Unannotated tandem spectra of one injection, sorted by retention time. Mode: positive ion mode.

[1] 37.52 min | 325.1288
m_z = np.array([107.086, 110.064, 119.076, 123.080, 127.878, 139.077, 152.062, 162.911, 170.868, 171.864, 172.863, 178.899, 182.944, 191.927])
intensity = np.array([1.000, 0.532, 0.777, 0.478, 0.944, 0.725, 0.831, 0.571, 0.583, 0.939, 0.498, 0.708, 0.454, 0.509])

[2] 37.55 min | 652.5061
m_z = np.array([121.100, 133.085, 309.282, 310.283, 311.296, 312.297])
intensity = np.array([0.024, 0.047, 1.000, 0.211, 0.265, 0.057])

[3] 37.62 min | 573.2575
m_z = np.array([127.090, 135.117, 183.982, 188.901, 271.110, 313.073, 337.921, 343.140, 344.137, 345.136, 501.239, 502.235, 510.003, 573.256])
intensity = np.array([0.030, 0.024, 0.033, 0.028, 0.028, 0.030, 0.034, 0.423, 0.030, 0.026, 0.149, 0.026, 0.027, 1.000])

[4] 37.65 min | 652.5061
m_z = np.array([107.085, 109.099, 131.156, 264.946, 309.280, 310.287, 311.294, 312.301, 325.127, 457.149])
intensity = np.array([0.024, 0.023, 0.021, 0.034, 1.000, 0.180, 0.268, 0.065, 0.024, 0.029])

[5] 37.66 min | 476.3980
m_z = np.array([105.072, 109.100, 121.103, 161.091, 173.133, 209.123, 265.249, 309.282, 310.282, 323.802, 351.127, 353.108, 378.389, 419.306])
intensity = np.array([0.082, 0.142, 0.165, 0.089, 0.081, 0.129, 0.101, 1.000, 0.261, 0.072, 0.099, 0.071, 0.064, 0.101])

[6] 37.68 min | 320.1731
m_z = np.array([100.049, 115.006, 127.038, 129.917, 130.955, 132.977, 133.102, 140.965, 156.954, 159.923, 161.026, 171.072, 178.053, 202.902])
intensity = np.array([1.000, 0.122, 0.090, 0.225, 0.105, 0.086, 0.084, 0.162, 0.134, 0.106, 0.109, 0.174, 0.084, 0.187])

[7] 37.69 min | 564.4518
m_z = np.array([107.084, 115.116, 120.993, 137.128, 149.054, 177.095, 215.902, 259.113, 309.282, 310.283, 311.287, 386.784, 409.157, 467.426])
intensity = np.array([0.072, 0.044, 0.049, 0.162, 0.061, 0.051, 0.085, 0.074, 1.000, 0.260, 0.070, 0.050, 0.061, 0.070])

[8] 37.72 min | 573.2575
m_z = np.array([127.061, 138.102, 189.161, 220.108, 325.126, 329.101, 343.140, 344.147, 345.019, 345.139, 485.193, 501.227, 555.687, 573.258])
intensity = np.array([0.044, 0.040, 0.032, 0.044, 0.069, 0.032, 0.314, 0.091, 0.039, 0.030, 0.042, 0.070, 0.032, 1.000])

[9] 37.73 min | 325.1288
m_z = np.array([105.066, 106.068, 109.098, 112.970, 115.007, 119.011, 119.032, 119.080, 123.075, 183.911, 186.910, 202.913, 208.933, 302.126])
intensity = np.array([0.374, 0.393, 0.572, 0.432, 0.600, 0.519, 0.512, 0.801, 0.694, 0.459, 0.582, 1.000, 0.325, 0.354])

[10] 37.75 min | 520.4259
m_z = np.array([107.083, 109.101, 111.084, 111.117, 133.099, 173.127, 217.089, 227.139, 248.244, 309.282, 310.286, 404.740, 407.227, 407.839])
intensity = np.array([0.120, 0.117, 0.052, 0.070, 0.042, 0.037, 0.051, 0.041, 0.071, 1.000, 0.180, 0.036, 0.058, 0.044])

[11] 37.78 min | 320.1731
m_z = np.array([100.049, 119.081, 140.910, 148.841, 155.866, 164.999, 169.943, 171.062, 175.060, 184.902, 202.903, 220.916, 246.040, 261.092])
intensity = np.array([1.000, 0.524, 0.438, 0.700, 0.446, 0.403, 0.645, 0.887, 0.541, 0.443, 0.465, 0.387, 0.668, 0.411])

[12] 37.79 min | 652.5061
m_z = np.array([101.066, 109.101, 110.094, 133.086, 159.090, 225.055, 286.218, 309.280, 310.287, 311.298, 312.297, 353.147, 479.232, 561.192])
intensity = np.array([0.091, 0.150, 0.057, 0.049, 0.039, 0.060, 0.050, 1.000, 0.110, 0.352, 0.064, 0.054, 0.053, 0.089])

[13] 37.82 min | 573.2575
m_z = np.array([115.079, 211.089, 217.099, 306.905, 325.114, 343.139, 344.136, 413.188, 429.220, 457.207, 476.311, 501.233, 529.197, 573.252])
intensity = np.array([0.072, 0.047, 0.094, 0.071, 0.058, 0.304, 0.048, 0.070, 0.076, 0.045, 0.038, 0.078, 0.042, 1.000])

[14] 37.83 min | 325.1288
m_z = np.array([105.072, 111.045, 119.968, 128.964, 130.954, 135.028, 151.032, 159.941, 196.967, 202.908, 220.915, 244.885, 262.883, 316.864])
intensity = np.array([0.282, 0.277, 0.237, 0.261, 0.272, 0.284, 0.397, 0.252, 0.367, 1.000, 0.317, 0.366, 0.304, 0.298])

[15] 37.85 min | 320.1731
m_z = np.array([100.048, 101.039, 112.981, 122.947, 127.075, 128.061, 130.907, 131.045, 156.953, 178.987, 196.959, 199.934, 202.910, 296.983])
intensity = np.array([0.661, 0.377, 0.519, 0.504, 0.399, 0.480, 0.348, 0.327, 0.689, 0.387, 0.610, 0.496, 1.000, 0.330])

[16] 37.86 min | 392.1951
m_z = np.array([100.048, 122.987, 136.079, 143.032, 143.916, 159.114, 162.906, 224.878, 230.901, 244.885, 252.082, 252.912, 258.892, 274.834])
intensity = np.array([1.000, 0.390, 0.359, 0.333, 0.572, 0.333, 0.345, 0.307, 0.301, 0.486, 0.464, 0.290, 0.378, 0.300])

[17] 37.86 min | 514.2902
m_z = np.array([105.067, 110.104, 121.105, 123.024, 137.130, 157.028, 162.132, 167.116, 169.093, 226.925, 262.073, 280.233, 326.121, 335.352])
intensity = np.array([0.340, 1.000, 0.442, 0.557, 0.471, 0.276, 0.324, 0.323, 0.529, 0.382, 0.520, 0.388, 0.276, 0.356])

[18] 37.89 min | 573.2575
m_z = np.array([110.104, 138.980, 157.097, 177.052, 177.125, 181.076, 271.113, 310.886, 316.889, 343.136, 364.859, 500.884, 501.236, 573.256])
intensity = np.array([0.133, 0.110, 0.081, 0.099, 0.207, 0.133, 0.222, 0.099, 0.085, 0.289, 0.098, 0.080, 0.120, 1.000])

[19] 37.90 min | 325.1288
m_z = np.array([101.056, 118.074, 140.950, 152.058, 156.955, 160.908, 170.970, 186.913, 193.907, 202.914, 220.882, 220.920, 252.217, 262.888])
intensity = np.array([0.370, 0.397, 0.229, 0.197, 0.410, 0.322, 0.330, 0.272, 0.301, 1.000, 0.331, 0.565, 0.193, 0.486])

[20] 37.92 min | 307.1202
m_z = np.array([100.949, 118.040, 118.882, 128.947, 135.005, 140.952, 144.913, 161.057, 189.059, 190.061, 202.022, 202.904, 214.052, 217.045])
intensity = np.array([0.495, 0.640, 0.433, 0.769, 0.469, 0.669, 1.000, 0.398, 0.545, 0.627, 0.620, 0.642, 0.439, 0.473])

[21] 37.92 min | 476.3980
m_z = np.array([109.105, 117.049, 121.060, 125.066, 155.081, 172.940, 223.061, 235.102, 246.096, 257.908, 292.929, 309.282, 310.274, 324.879])
intensity = np.array([0.148, 0.179, 0.323, 0.108, 0.141, 0.126, 0.216, 0.113, 0.190, 0.176, 0.130, 1.000, 0.106, 0.326])

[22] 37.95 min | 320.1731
m_z = np.array([100.047, 112.965, 114.987, 128.967, 134.967, 140.959, 143.916, 160.949, 171.064, 178.953, 187.928, 188.907, 190.908, 202.905])
intensity = np.array([1.000, 0.325, 0.184, 0.186, 0.217, 0.651, 0.376, 0.217, 0.326, 0.311, 0.664, 0.799, 0.274, 0.318])

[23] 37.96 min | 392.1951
m_z = np.array([111.079, 153.901, 154.978, 155.982, 167.077, 184.893, 208.925, 215.924, 216.917, 235.838, 250.997, 253.878, 256.834, 276.832])
intensity = np.array([0.327, 0.958, 0.382, 0.414, 0.408, 1.000, 0.334, 0.319, 0.698, 0.402, 0.551, 0.318, 0.357, 0.454])

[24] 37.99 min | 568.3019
m_z = np.array([100.048, 100.133, 109.067, 137.072, 143.069, 153.099, 171.081, 368.257, 378.802, 389.257, 394.833, 421.724, 430.813, 512.213])
intensity = np.array([1.000, 0.099, 0.223, 0.106, 0.089, 0.130, 0.157, 0.226, 0.164, 0.143, 0.129, 0.091, 0.132, 0.135])

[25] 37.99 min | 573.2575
m_z = np.array([184.071, 198.083, 218.028, 296.883, 313.156, 343.139, 344.141, 367.864, 452.785, 456.802, 501.253, 510.271, 535.430, 573.255])
intensity = np.array([0.056, 0.104, 0.081, 0.083, 0.114, 0.386, 0.112, 0.055, 0.099, 0.093, 0.075, 0.087, 0.078, 1.000])

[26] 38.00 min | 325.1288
m_z = np.array([102.026, 125.964, 127.875, 138.962, 168.923, 171.863, 190.902, 192.012, 196.960, 202.910, 207.030, 220.919, 230.958, 262.887])
intensity = np.array([0.156, 0.152, 0.188, 0.249, 0.139, 0.187, 0.335, 0.266, 0.338, 1.000, 0.136, 0.538, 0.153, 0.128])

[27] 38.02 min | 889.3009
m_z = np.array([102.056, 110.071, 120.078, 129.102, 136.075, 196.106, 226.118, 227.110, 233.124, 257.185, 439.158, 642.287, 674.429, 817.382])
intensity = np.array([0.280, 0.198, 0.136, 1.000, 0.597, 0.145, 0.180, 0.186, 0.198, 0.149, 0.147, 0.121, 0.138, 0.155])

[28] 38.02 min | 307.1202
m_z = np.array([100.929, 116.973, 128.943, 133.064, 133.911, 134.066, 140.948, 143.916, 161.063, 184.901, 202.022, 202.912, 216.857, 217.053])
intensity = np.array([0.206, 0.385, 0.593, 0.317, 0.192, 0.185, 0.468, 0.173, 0.310, 0.864, 0.376, 1.000, 0.248, 0.276])

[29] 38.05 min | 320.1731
m_z = np.array([100.048, 100.927, 101.049, 116.918, 120.087, 128.943, 134.893, 140.960, 167.092, 172.863, 198.932, 202.912, 218.892, 258.868])
intensity = np.array([0.573, 0.273, 0.311, 0.181, 0.192, 0.250, 0.333, 0.186, 0.234, 0.351, 0.234, 1.000, 0.209, 0.520])

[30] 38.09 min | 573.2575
m_z = np.array([115.072, 136.079, 225.049, 227.116, 271.110, 380.801, 384.823, 409.298, 422.805, 432.855, 474.110, 475.222, 501.220, 573.256])
intensity = np.array([0.072, 0.052, 0.055, 0.048, 0.051, 0.115, 0.069, 0.067, 0.103, 0.054, 0.134, 0.055, 0.176, 1.000])

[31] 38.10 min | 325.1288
m_z = np.array([122.943, 128.869, 144.986, 146.942, 152.946, 168.908, 181.968, 190.893, 202.909, 220.920, 244.875, 246.865, 262.885, 264.884])
intensity = np.array([0.078, 0.292, 0.180, 0.087, 0.079, 0.165, 0.174, 0.079, 1.000, 0.454, 0.095, 0.082, 0.108, 0.124])

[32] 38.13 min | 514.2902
m_z = np.array([110.074, 115.086, 157.125, 244.867, 245.116, 250.226, 254.986, 281.048, 294.924, 340.832, 355.836, 362.796, 378.841, 391.818])
intensity = np.array([0.302, 0.503, 0.471, 0.734, 0.177, 0.535, 0.284, 0.409, 0.499, 1.000, 0.235, 0.455, 0.172, 0.205])

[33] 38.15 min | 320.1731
m_z = np.array([100.047, 109.074, 117.967, 123.076, 125.062, 133.040, 133.992, 140.959, 157.888, 176.961, 198.929, 202.913, 218.947, 220.926])
intensity = np.array([0.364, 0.687, 0.301, 0.657, 0.661, 0.358, 0.478, 0.312, 0.381, 0.302, 0.572, 0.708, 0.332, 1.000])

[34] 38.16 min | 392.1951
m_z = np.array([128.966, 151.034, 160.911, 174.863, 187.894, 188.785, 203.082, 218.931, 220.921, 245.883, 274.853, 276.880, 287.852, 293.908])
intensity = np.array([0.427, 0.440, 0.598, 0.426, 0.354, 1.000, 0.741, 0.587, 0.830, 0.769, 0.433, 0.575, 0.636, 0.840])

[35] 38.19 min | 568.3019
m_z = np.array([100.048, 113.058, 121.101, 231.140, 237.873, 242.076, 262.150, 329.755, 346.772, 375.902, 386.873, 390.005, 434.768, 449.748])
intensity = np.array([1.000, 0.077, 0.107, 0.070, 0.089, 0.055, 0.054, 0.071, 0.140, 0.114, 0.057, 0.153, 0.062, 0.100])

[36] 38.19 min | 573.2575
m_z = np.array([253.194, 292.940, 325.109, 343.121, 344.156, 354.843, 380.853, 401.844, 402.847, 421.852, 466.841, 485.187, 501.232, 573.262])
intensity = np.array([0.095, 0.163, 0.159, 0.252, 0.188, 0.121, 0.158, 0.137, 0.199, 0.253, 0.131, 0.289, 0.207, 1.000])

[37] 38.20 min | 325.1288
m_z = np.array([127.874, 128.874, 136.848, 139.035, 139.913, 155.950, 171.863, 190.919, 202.912, 204.951, 220.918, 237.984, 244.878, 262.881])
intensity = np.array([0.133, 0.083, 0.069, 0.109, 0.069, 0.082, 0.082, 0.090, 1.000, 0.068, 0.328, 0.083, 0.110, 0.063])

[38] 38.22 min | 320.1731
m_z = np.array([100.044, 109.002, 112.965, 113.961, 129.982, 130.958, 134.910, 137.965, 164.904, 182.933, 184.893, 200.940, 202.907, 226.056])
intensity = np.array([0.190, 0.142, 0.145, 0.453, 0.483, 0.293, 0.296, 0.148, 0.260, 0.270, 0.222, 0.147, 1.000, 0.230])

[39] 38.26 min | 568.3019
m_z = np.array([100.050, 111.044, 158.045, 251.957, 314.149, 331.857, 357.158, 384.862, 398.888, 400.258, 405.823, 420.812, 452.822, 462.804])
intensity = np.array([1.000, 0.160, 0.215, 0.083, 0.178, 0.099, 0.202, 0.251, 0.138, 0.079, 0.124, 0.089, 0.148, 0.081])

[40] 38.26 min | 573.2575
m_z = np.array([196.146, 209.010, 266.150, 290.924, 318.833, 318.908, 344.136, 374.927, 391.977, 410.819, 422.820, 428.824, 455.920, 473.892])
intensity = np.array([0.759, 0.794, 0.540, 0.466, 0.808, 0.669, 1.000, 0.662, 0.888, 0.715, 0.506, 0.925, 0.492, 0.683])

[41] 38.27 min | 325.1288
m_z = np.array([105.033, 130.958, 136.931, 140.908, 165.878, 180.924, 184.897, 202.908, 204.930, 214.851, 216.028, 220.881, 220.915, 244.881])
intensity = np.array([0.211, 0.163, 0.232, 0.224, 0.126, 0.124, 0.184, 1.000, 0.301, 0.123, 0.174, 0.435, 0.394, 0.169])

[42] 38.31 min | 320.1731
m_z = np.array([100.047, 102.010, 120.956, 125.069, 126.939, 130.955, 146.936, 162.914, 174.975, 184.907, 200.917, 202.907, 220.894, 244.878])
intensity = np.array([1.000, 0.249, 0.503, 0.267, 0.249, 0.525, 0.233, 0.292, 0.237, 0.427, 0.340, 0.333, 0.323, 0.353])

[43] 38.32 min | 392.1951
m_z = np.array([109.067, 136.060, 170.926, 172.862, 186.908, 196.843, 200.939, 204.889, 216.926, 217.011, 220.923, 258.856, 274.840, 288.849])
intensity = np.array([0.968, 0.630, 0.337, 0.370, 0.859, 1.000, 0.403, 0.415, 0.815, 0.271, 0.501, 0.501, 0.268, 0.371])

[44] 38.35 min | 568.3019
m_z = np.array([100.047, 110.098, 196.136, 314.869, 319.263, 331.858, 364.773, 385.739, 402.672, 407.731, 446.216, 451.347, 452.728, 539.866])
intensity = np.array([1.000, 0.108, 0.099, 0.110, 0.084, 0.079, 0.150, 0.158, 0.070, 0.172, 0.106, 0.067, 0.216, 0.197])

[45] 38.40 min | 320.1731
m_z = np.array([112.023, 113.877, 122.947, 140.954, 159.030, 159.984, 176.937, 182.931, 188.919, 200.922, 220.920, 222.943, 260.892, 311.862])
intensity = np.array([1.000, 0.500, 0.529, 0.830, 0.499, 0.395, 0.441, 0.272, 0.552, 0.691, 0.622, 0.339, 0.521, 0.423])

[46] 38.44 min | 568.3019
m_z = np.array([112.033, 113.025, 225.963, 274.870, 351.207, 364.937, 380.795, 410.812, 421.799, 434.863, 437.777, 473.785, 523.589, 557.793])
intensity = np.array([0.479, 0.549, 0.260, 0.247, 0.858, 0.352, 0.345, 0.651, 0.785, 0.430, 0.834, 1.000, 0.774, 0.260])

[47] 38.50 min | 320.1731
m_z = np.array([125.062, 133.916, 140.913, 141.085, 144.918, 146.901, 156.951, 179.086, 186.911, 194.921, 196.968, 202.902, 220.916, 252.976])
intensity = np.array([0.471, 0.321, 0.780, 0.472, 0.651, 0.468, 0.577, 0.297, 0.843, 0.633, 0.956, 1.000, 0.560, 0.262])

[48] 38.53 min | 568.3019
m_z = np.array([100.050, 158.040, 298.890, 320.867, 328.006, 389.873, 390.714, 419.827, 420.266, 430.753, 437.966, 474.871, 483.391, 497.238])
intensity = np.array([0.373, 0.192, 0.119, 0.253, 1.000, 0.253, 0.158, 0.322, 0.418, 0.111, 0.099, 0.222, 0.105, 0.105])

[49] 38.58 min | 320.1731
m_z = np.array([104.994, 114.992, 122.949, 125.058, 129.926, 131.021, 136.923, 140.913, 148.999, 167.995, 180.915, 184.909, 202.908, 225.189])
intensity = np.array([0.155, 0.077, 0.152, 0.129, 0.148, 0.246, 0.093, 0.283, 0.117, 0.510, 0.207, 0.068, 1.000, 0.076])

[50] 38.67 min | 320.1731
m_z = np.array([100.039, 114.986, 116.056, 117.015, 119.029, 128.022, 136.054, 138.953, 143.921, 155.978, 161.056, 181.945, 202.910, 220.921])
intensity = np.array([0.209, 0.251, 0.181, 0.160, 0.107, 0.113, 0.204, 0.136, 0.257, 0.163, 0.144, 0.232, 1.000, 0.220])

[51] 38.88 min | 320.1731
m_z = np.array([100.112, 100.933, 116.979, 122.953, 130.979, 136.064, 140.958, 152.947, 177.108, 184.897, 196.965, 201.876, 202.906, 208.887])
intensity = np.array([0.430, 0.367, 0.277, 0.531, 0.225, 0.387, 0.567, 0.382, 0.279, 0.280, 0.351, 0.787, 1.000, 0.260])

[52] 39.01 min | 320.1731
m_z = np.array([109.947, 130.960, 134.966, 144.909, 148.910, 150.853, 162.908, 170.858, 173.039, 184.897, 202.912, 224.997, 240.928, 244.881])
intensity = np.array([0.248, 0.497, 0.283, 0.250, 0.253, 0.134, 0.419, 0.109, 0.175, 0.197, 1.000, 0.210, 0.108, 0.477])

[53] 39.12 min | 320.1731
m_z = np.array([118.919, 121.088, 122.953, 132.959, 138.962, 140.956, 144.917, 146.967, 157.916, 174.880, 182.866, 184.903, 202.905, 205.989])
intensity = np.array([0.536, 0.477, 0.767, 0.629, 0.576, 1.000, 0.473, 0.331, 0.530, 0.663, 0.657, 0.896, 0.896, 0.325])

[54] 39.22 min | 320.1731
m_z = np.array([100.926, 127.036, 132.958, 133.924, 152.902, 160.968, 168.903, 173.936, 182.907, 184.906, 196.869, 202.915, 238.892, 257.824])
intensity = np.array([0.297, 0.363, 0.219, 0.228, 1.000, 0.247, 0.386, 0.647, 0.496, 0.325, 0.560, 0.793, 0.259, 0.421])

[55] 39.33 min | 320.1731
m_z = np.array([112.970, 116.971, 129.959, 140.956, 156.956, 159.866, 170.927, 172.948, 179.905, 184.963, 192.950, 198.938, 200.937, 202.904])
intensity = np.array([0.320, 0.875, 0.857, 0.331, 0.627, 0.345, 0.657, 0.553, 0.483, 0.399, 0.185, 0.254, 0.199, 1.000])

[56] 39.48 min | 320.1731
m_z = np.array([119.032, 122.956, 138.916, 144.917, 148.892, 163.831, 168.930, 173.895, 177.903, 188.912, 200.141, 200.937, 202.909, 286.832])
intensity = np.array([0.270, 0.370, 0.344, 0.112, 0.310, 0.159, 0.250, 0.204, 0.109, 0.150, 0.158, 0.104, 1.000, 0.240])

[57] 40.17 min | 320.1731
m_z = np.array([112.875, 114.963, 118.923, 128.943, 136.930, 144.910, 159.900, 164.910, 187.085, 187.920, 199.936, 202.911, 214.925, 294.817])
intensity = np.array([0.157, 0.271, 0.277, 0.525, 0.872, 0.214, 0.145, 0.371, 0.374, 0.355, 0.432, 0.740, 1.000, 0.176])

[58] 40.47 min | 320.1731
m_z = np.array([116.969, 136.914, 139.912, 144.913, 153.949, 158.908, 162.964, 162.988, 188.916, 198.980, 199.922, 200.785, 202.905, 244.883])
intensity = np.array([0.247, 0.192, 0.118, 0.157, 0.264, 0.221, 0.273, 0.174, 0.380, 0.140, 0.138, 0.117, 1.000, 0.144])

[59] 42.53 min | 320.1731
m_z = np.array([103.957, 123.041, 138.909, 140.909, 140.959, 142.925, 154.899, 168.940, 170.940, 174.912, 178.888, 188.964, 202.911, 246.882])
intensity = np.array([0.252, 0.206, 0.290, 0.333, 0.592, 0.394, 0.331, 0.416, 0.331, 0.215, 0.692, 0.394, 1.000, 0.249])

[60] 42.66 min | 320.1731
m_z = np.array([101.946, 113.059, 122.905, 129.064, 130.952, 132.967, 144.911, 144.933, 156.874, 156.976, 183.009, 202.910, 205.082, 230.057])
intensity = np.array([0.191, 0.307, 0.245, 0.472, 0.614, 0.627, 0.670, 0.541, 0.394, 0.808, 1.000, 0.465, 0.228, 0.921])

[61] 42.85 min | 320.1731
m_z = np.array([107.053, 110.006, 113.021, 120.913, 128.904, 128.942, 129.915, 131.915, 135.099, 148.895, 172.930, 183.929, 186.912, 198.936])
intensity = np.array([0.760, 0.271, 0.650, 0.397, 0.254, 1.000, 0.333, 0.256, 0.221, 0.731, 0.289, 0.402, 0.339, 0.529])

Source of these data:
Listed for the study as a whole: Human, Rat, Mouse, Monkey
Mass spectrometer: 6530 QTOF/MS
Material: liver microsomes
Time: 4 h
Data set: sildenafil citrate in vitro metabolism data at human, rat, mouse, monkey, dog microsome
